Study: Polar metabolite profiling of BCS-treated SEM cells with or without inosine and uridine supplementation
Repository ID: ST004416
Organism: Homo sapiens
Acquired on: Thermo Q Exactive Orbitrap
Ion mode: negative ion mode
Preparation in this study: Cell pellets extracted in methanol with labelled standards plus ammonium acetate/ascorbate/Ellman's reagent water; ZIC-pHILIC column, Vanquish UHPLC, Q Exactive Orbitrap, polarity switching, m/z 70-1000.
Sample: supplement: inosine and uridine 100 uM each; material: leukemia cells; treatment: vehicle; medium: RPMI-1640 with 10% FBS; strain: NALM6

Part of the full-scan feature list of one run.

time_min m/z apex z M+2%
0.26 94.981 3.6e6 - -
0.66 94.981 3.1e6 - -
1.02 94.981 3.5e6 - -
1.36 94.981 3.4e6 - -
1.82 94.981 3.8e6 - -
1.86 654.304 1.9e6 1 -
1.90 886.558 3.2e6 1 -
1.91 265.148 2.3e7 1 5
1.91 846.592 2.1e6 - -
1.93 283.264 1.3e7 1 3
1.93 788.549 3.0e6 1 -
1.95 255.233 1.7e7 1 -
1.95 325.184 6.5e6 - -
1.95 94.114 3.4e6 - -
1.95 297.153 2.0e6 1 -
1.97 227.202 1.3e7 1 -
1.97 689.154 8.9e6 1 17
1.97 248.080 3.0e6 2 -
1.97 792.543 2.0e6 1 -
1.97 152.986 1.9e6 - -
1.99 847.005 1.1e8 1 26
1.99 265.029 5.7e6 - -
1.99 94.114 5.3e6 - -
1.99 212.003 2.9e6 - -
1.99 347.034 2.9e6 1 -
1.99 94.226 1.9e6 - -
2.01 422.996 7.8e8 1 9
2.01 379.006 7.0e8 1 9
2.01 226.018 2.0e8 1 5
2.01 153.998 1.3e8 1 5
2.01 333.014 9.2e7 1 12
2.01 306.985 6.3e7 1 9
2.01 152.990 1.5e7 - -
2.01 332.006 1.1e7 - -
2.01 820.574 3.9e6 1 16
2.01 168.967 2.4e6 - -
2.01 259.984 2.4e6 - -
2.01 766.544 2.1e6 - -
2.01 94.113 1.9e6 - -
2.03 350.975 5.2e7 1 9
2.03 242.013 3.8e7 - -
2.03 349.008 9.0e6 1 10
2.03 454.968 8.5e6 1 13
2.03 408.980 8.2e6 1 14
2.03 180.013 4.9e6 1 -
2.03 311.169 4.9e6 - -
2.03 885.554 4.9e6 - -
2.03 276.987 4.7e6 1 11
2.03 275.979 4.6e6 - -
2.03 260.992 4.0e6 1 -
2.03 224.003 3.0e6 - -
2.03 420.033 2.3e6 - -
2.05 364.990 6.4e6 - -
2.05 832.987 2.4e6 - -
2.05 244.009 2.0e6 - -
2.05 199.171 1.8e6 - -
2.07 151.982 2.4e6 - -
2.09 243.016 4.4e6 1 -
2.13 374.245 2.1e6 1 -
2.14 157.124 5.0e6 1 -
2.16 192.050 2.3e6 - -
2.16 143.109 1.9e6 - -
2.18 242.176 1.1e7 1 -
2.26 228.161 3.1e6 1 -
2.32 214.146 2.0e6 - -
2.37 135.058 1.4e7 1 -
2.37 129.057 3.3e6 1 -
2.39 192.013 2.7e6 1 -
2.41 155.987 8.8e6 1 31
2.41 277.029 2.2e6 1 -
2.43 703.998 5.5e6 1 17
2.43 236.003 4.6e6 1 -
2.43 364.990 2.0e6 - -
2.58 381.981 2.8e6 1 9
2.62 190.055 1.9e6 - -
2.66 646.987 6.1e6 1 17
2.72 178.993 1.6e7 1 5
2.72 222.982 3.0e6 - -
2.76 148.995 9.3e6 1 5
2.76 366.970 2.7e6 - -
2.76 138.987 2.7e6 - -
2.78 110.992 4.0e6 - -
2.80 121.001 2.3e6 - -
2.85 458.909 1.2e7 1 17
2.87 110.992 9.1e6 - -
2.93 426.937 2.2e8 1 13
2.93 365.975 1.2e7 1 -
2.97 139.990 2.5e6 - -
2.99 292.964 1.0e7 - -
2.99 338.958 7.0e6 1 -
2.99 136.005 2.2e6 - -
3.01 184.962 6.4e7 1 -
3.01 228.951 1.3e7 - -
3.01 155.968 2.2e6 - -
3.03 822.912 7.2e6 - -
3.05 126.970 1.2e7 - -
3.05 123.010 2.7e6 - -
3.06 154.964 2.8e7 - -
3.06 156.960 2.8e6 - -
3.06 218.104 2.0e6 - -
3.08 155.994 6.3e6 - -
3.08 823.916 2.6e6 - -
3.12 186.958 6.3e6 - -
3.12 382.947 3.7e6 - -
3.12 142.964 3.7e6 - -
3.14 135.987 4.4e6 - -
3.14 106.997 2.8e6 - -
3.14 818.971 2.3e6 - -
3.14 395.007 2.3e6 - -
3.14 824.910 2.2e6 - -
3.16 410.960 4.6e6 - -
3.16 152.985 2.2e6 - -
3.16 230.947 1.8e6 - -
3.18 139.991 1.8e7 - -
3.18 289.954 2.8e6 - -
3.18 87.996 2.3e6 - -
3.20 257.955 2.1e6 - -
3.24 138.981 2.0e6 - -
3.26 110.992 4.2e7 - -
3.27 257.875 3.7e6 - -
3.27 87.996 2.9e6 - -
3.29 151.982 6.7e6 - -
3.31 257.867 4.4e6 - -
3.31 106.997 3.7e6 - -
3.31 138.993 3.0e6 - -
3.31 155.977 2.5e6 - -
3.31 258.998 2.0e6 - -
3.33 155.994 1.0e7 - -
3.33 258.096 4.1e6 - -
3.35 110.992 4.7e7 - -
3.35 153.994 1.3e7 - -
3.35 394.748 2.7e6 - -
3.37 395.180 2.9e6 - -
3.37 262.983 2.0e6 - -
3.39 138.969 2.3e6 - -
3.43 110.992 5.4e7 - -
3.43 259.970 3.7e6 - -
3.43 228.997 3.3e6 - -
3.45 106.997 4.0e6 - -
3.45 823.915 1.9e6 - -
3.47 197.978 3.9e6 - -
3.49 170.996 1.1e7 - -
3.49 168.985 8.5e6 - -
3.49 135.987 6.6e6 - -
3.49 129.021 4.6e6 - -
3.49 94.996 4.4e6 - -
3.49 112.988 3.6e6 - -
3.49 258.011 3.0e6 - -
3.49 138.981 2.5e6 - -
3.50 153.994 1.3e7 - -
3.50 193.008 1.1e7 - -
3.50 307.004 2.9e6 - -
3.50 243.985 2.6e6 - -
3.52 257.993 1.9e7 - -
3.52 258.008 3.7e6 - -
3.52 229.016 2.5e6 - -
3.54 94.996 5.2e6 - -
3.54 225.997 3.8e6 - -
3.54 259.963 1.9e6 - -
3.56 154.986 1.2e7 - -
3.56 257.963 8.8e6 - -
3.56 258.092 6.4e6 - -
3.56 394.761 2.9e6 - -
3.56 261.990 2.7e6 - -
3.58 110.992 5.0e7 - -
3.60 106.997 6.0e6 - -
3.60 229.959 5.1e6 - -
3.60 257.955 3.9e6 - -
3.62 306.967 4.5e6 - -
3.62 228.008 2.6e6 - -
3.64 140.983 1.9e7 - -
3.64 258.004 4.7e6 - -
3.64 812.922 2.6e6 - -
3.64 233.977 2.3e6 - -
3.66 122.992 6.0e7 - -
3.66 87.885 1.8e7 - -
3.66 244.973 8.9e6 - -
3.66 171.989 7.7e6 - -
3.66 232.986 4.9e6 - -
3.66 306.971 2.8e6 - -
3.68 260.980 3.7e7 - -
3.68 107.992 7.8e6 - -
3.68 262.983 3.3e6 - -
3.70 199.983 8.2e6 - -
3.72 257.967 2.3e7 - -
3.72 153.994 1.5e7 - -
3.72 106.997 5.5e6 - -
3.72 94.996 4.8e6 - -
3.72 259.970 4.7e6 - -
3.72 123.988 4.1e6 - -
3.73 261.996 6.7e6 - -
3.73 124.988 3.9e6 - -
3.73 138.981 2.9e6 - -
3.73 88.107 2.3e6 - -
3.77 151.982 9.1e6 - -
3.77 189.980 2.2e6 - -
3.79 139.991 2.6e7 - -
3.79 87.885 2.0e7 - -
3.79 199.010 1.7e7 - -
3.79 398.967 6.1e6 - -
